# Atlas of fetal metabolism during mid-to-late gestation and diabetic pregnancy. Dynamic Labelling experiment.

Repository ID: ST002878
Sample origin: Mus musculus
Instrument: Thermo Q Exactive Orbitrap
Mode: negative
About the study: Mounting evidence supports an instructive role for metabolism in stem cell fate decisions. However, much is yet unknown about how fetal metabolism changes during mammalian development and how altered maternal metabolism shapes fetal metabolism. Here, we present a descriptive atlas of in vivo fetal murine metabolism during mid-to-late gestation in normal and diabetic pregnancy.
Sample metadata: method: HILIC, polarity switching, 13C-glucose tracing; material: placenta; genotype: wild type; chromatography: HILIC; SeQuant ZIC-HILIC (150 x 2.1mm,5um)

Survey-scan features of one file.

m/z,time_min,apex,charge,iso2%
166.0240,3.74,4.5e4,-,-
167.0160,3.74,3.7e4,-,-
251.0776,3.74,3.2e4,-,-
106.9794,3.74,3.1e4,-,-
210.0429,3.74,2.8e4,-,-
144.1015,3.74,1.4e4,-,-
138.9860,3.74,1.3e4,-,-
131.0336,3.74,1.1e4,-,-
235.1327,3.74,1.0e4,-,-
166.0434,3.74,1.0e4,-,-
236.1237,3.74,1.0e4,-,-
253.1295,3.79,4.0e4,-,-
123.0549,3.79,3.2e4,-,-
169.0603,3.79,1.6e4,-,-
281.1135,3.79,1.4e4,-,-
305.2146,3.79,1.3e4,-,-
355.0605,3.79,1.2e4,-,-
129.0178,3.84,1.2e5,-,-
135.0436,3.84,1.0e5,-,-
163.0386,3.84,9.1e4,-,-
164.0566,3.84,4.5e4,-,-
203.0313,3.84,3.4e4,-,-
126.9035,3.84,2.6e4,-,-
392.1372,3.84,2.2e4,-,-
114.0182,3.84,1.9e4,-,-
208.0604,3.84,1.6e4,-,-
207.0375,3.84,1.3e4,-,-
471.0077,3.84,1.2e4,-,-
156.1015,3.90,1.7e5,-,-
296.0991,3.90,4.5e4,-,-
110.0345,3.90,3.2e4,-,-
180.0122,3.90,2.2e4,-,-
217.0514,3.96,8.3e4,-,-
231.0434,3.96,5.7e4,-,-
265.0433,3.96,4.3e4,-,-
454.1484,3.96,3.4e4,-,-
216.0867,3.96,3.3e4,-,-
425.0117,3.96,3.3e4,-,-
200.0553,3.96,3.0e4,-,-
200.1722,3.96,1.9e4,-,-
89.0171,4.01,1.5e5,-,-
279.0671,4.01,7.1e4,-,-
185.0554,4.01,6.9e4,-,-
375.1583,4.01,4.0e4,-,-
135.0647,4.01,3.6e4,-,-
237.0041,4.01,3.4e4,-,-
272.9881,4.01,2.9e4,-,-
71.0124,4.07,1.6e5,-,-
193.0609,4.07,1.5e5,-,-
201.0561,4.07,1.4e5,-,-
341.0782,4.07,1.4e5,-,-
92.0360,4.07,1.3e5,-,-
298.9885,4.07,1.1e5,-,-
94.0373,4.07,1.1e5,-,-
73.0280,4.07,1.1e5,-,-
336.8973,4.07,9.9e4,1,-
114.0227,4.07,9.7e4,-,-
326.1235,4.07,8.0e4,-,-
203.1024,4.07,7.4e4,-,-
408.1399,4.07,7.2e4,-,-
74.0233,4.07,7.0e4,-,-
272.9713,4.07,6.6e4,-,-
150.0215,4.07,6.3e4,-,-
90.0173,4.07,6.2e4,-,-
259.9198,4.07,5.8e4,-,-
192.0003,4.07,4.8e4,-,-
258.0780,4.07,4.7e4,-,-
192.0647,4.07,4.5e4,-,-
133.0298,4.07,4.4e4,-,-
84.0076,4.07,4.1e4,-,-
148.9895,4.07,3.9e4,-,-
92.0238,4.07,3.9e4,-,-
316.1754,4.07,3.8e4,-,-
289.0363,4.07,3.7e4,-,-
340.0820,4.07,3.6e4,-,-
282.1337,4.07,3.4e4,-,-
200.0598,4.07,3.3e4,-,-
206.0809,4.07,2.7e4,-,-
333.0923,4.07,2.5e4,-,-
168.0804,4.07,2.3e4,-,-
211.0073,4.07,2.3e4,-,-
281.9017,4.07,1.9e4,-,-
78.9654,4.07,1.9e4,-,-
192.9967,4.12,1.8e5,-,-
245.0768,4.12,1.7e5,-,-
292.1392,4.12,1.6e5,1,-
271.9741,4.12,1.3e5,-,-
273.9845,4.12,8.9e4,-,-
287.9886,4.12,7.4e4,-,-
348.9515,4.12,6.9e4,-,-
327.0837,4.12,5.3e4,-,-
202.0709,4.12,4.4e4,-,-
366.9615,4.12,4.0e4,-,-
372.9692,4.12,3.8e4,-,-
260.9171,4.12,3.6e4,-,-
343.0939,4.12,3.5e4,-,-
172.0602,4.12,3.4e4,-,-
330.9407,4.12,3.0e4,-,-
300.0382,4.12,2.7e4,-,-
226.9673,4.12,2.4e4,-,-
